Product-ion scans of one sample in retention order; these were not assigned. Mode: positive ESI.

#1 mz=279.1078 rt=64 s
BEGIN PEAKS
111.147 [13%]
146.959 [19%]
177.143 [14%]
196.054 [25%]
207.072 [19%]
216.960 [15%]
221.039 [20%]
233.010 [13%]
234.141 [31%]
243.089 [100%]
244.132 [16%]
250.913 [18%]
258.835 [15%]
262.072 [14%]
END PEAKS

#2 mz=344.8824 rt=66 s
BEGIN PEAKS
200.928 [34%]
264.928 [34%]
273.127 [41%]
281.998 [47%]
283.039 [34%]
299.131 [38%]
315.073 [53%]
317.017 [65%]
325.259 [34%]
327.150 [100%]
327.318 [37%]
327.942 [80%]
330.806 [49%]
333.890 [38%]
END PEAKS

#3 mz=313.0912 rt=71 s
BEGIN PEAKS
211.030 [22%]
228.141 [45%]
238.899 [23%]
243.110 [23%]
253.239 [40%]
253.772 [22%]
267.068 [59%]
267.277 [67%]
271.117 [21%]
283.012 [23%]
290.791 [29%]
293.146 [36%]
295.191 [100%]
296.192 [37%]
END PEAKS

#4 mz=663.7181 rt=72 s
BEGIN PEAKS
420.004 [5%]
495.215 [9%]
551.236 [62%]
552.301 [37%]
553.228 [6%]
602.095 [10%]
607.299 [100%]
607.690 [6%]
608.309 [45%]
609.362 [12%]
616.095 [7%]
620.001 [5%]
639.091 [5%]
645.983 [5%]
END PEAKS

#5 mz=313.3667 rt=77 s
BEGIN PEAKS
123.101 [31%]
151.152 [26%]
213.089 [32%]
227.130 [53%]
228.163 [52%]
239.147 [26%]
243.111 [22%]
267.261 [100%]
277.166 [23%]
278.074 [23%]
295.031 [58%]
295.238 [38%]
295.994 [58%]
297.032 [36%]
END PEAKS

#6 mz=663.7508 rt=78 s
BEGIN PEAKS
335.081 [7%]
495.187 [35%]
496.160 [7%]
551.263 [74%]
552.112 [24%]
552.258 [11%]
552.618 [8%]
553.298 [15%]
607.331 [100%]
608.243 [26%]
608.403 [7%]
618.622 [7%]
632.255 [8%]
639.622 [7%]
END PEAKS

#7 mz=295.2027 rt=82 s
BEGIN PEAKS
135.971 [39%]
169.117 [36%]
205.960 [23%]
211.062 [39%]
234.053 [18%]
235.967 [14%]
239.136 [22%]
254.107 [16%]
267.126 [55%]
271.948 [19%]
275.975 [21%]
277.171 [100%]
277.865 [14%]
281.028 [25%]
END PEAKS

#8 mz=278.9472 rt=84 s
BEGIN PEAKS
105.084 [15%]
148.975 [15%]
198.022 [17%]
200.964 [15%]
219.022 [27%]
234.018 [19%]
234.952 [38%]
238.928 [16%]
241.032 [41%]
243.112 [100%]
249.967 [15%]
259.201 [23%]
261.263 [16%]
277.206 [18%]
END PEAKS

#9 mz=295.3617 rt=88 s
BEGIN PEAKS
136.114 [69%]
200.085 [37%]
205.084 [58%]
234.147 [62%]
235.987 [45%]
239.167 [96%]
239.881 [38%]
252.115 [38%]
253.061 [100%]
267.224 [65%]
276.962 [72%]
277.894 [40%]
279.236 [73%]
283.967 [33%]
END PEAKS

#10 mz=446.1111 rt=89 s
BEGIN PEAKS
312.050 [47%]
335.037 [29%]
336.013 [38%]
364.009 [44%]
381.023 [30%]
382.017 [42%]
382.990 [30%]
398.872 [74%]
399.966 [70%]
400.920 [38%]
415.950 [38%]
417.058 [32%]
427.949 [100%]
428.990 [61%]
END PEAKS

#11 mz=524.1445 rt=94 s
BEGIN PEAKS
309.978 [8%]
330.931 [10%]
349.058 [26%]
349.993 [6%]
366.057 [26%]
438.140 [9%]
444.770 [7%]
461.021 [12%]
487.973 [12%]
489.071 [13%]
505.137 [8%]
506.060 [100%]
507.089 [45%]
507.994 [13%]
END PEAKS

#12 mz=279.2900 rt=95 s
BEGIN PEAKS
136.158 [14%]
190.053 [16%]
201.966 [14%]
204.193 [17%]
216.959 [18%]
219.017 [52%]
235.078 [17%]
243.068 [100%]
244.088 [29%]
250.900 [16%]
252.834 [21%]
261.152 [54%]
262.023 [20%]
262.996 [20%]
END PEAKS

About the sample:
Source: Fungi
Instrument: amaZon X
Preparation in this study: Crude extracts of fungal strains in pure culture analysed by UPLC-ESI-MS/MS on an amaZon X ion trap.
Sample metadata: setting: root endosphere isolate; material: crude extract of pure fungal culture; method: UPLC-ESI-MS/MS, amaZon X
Project: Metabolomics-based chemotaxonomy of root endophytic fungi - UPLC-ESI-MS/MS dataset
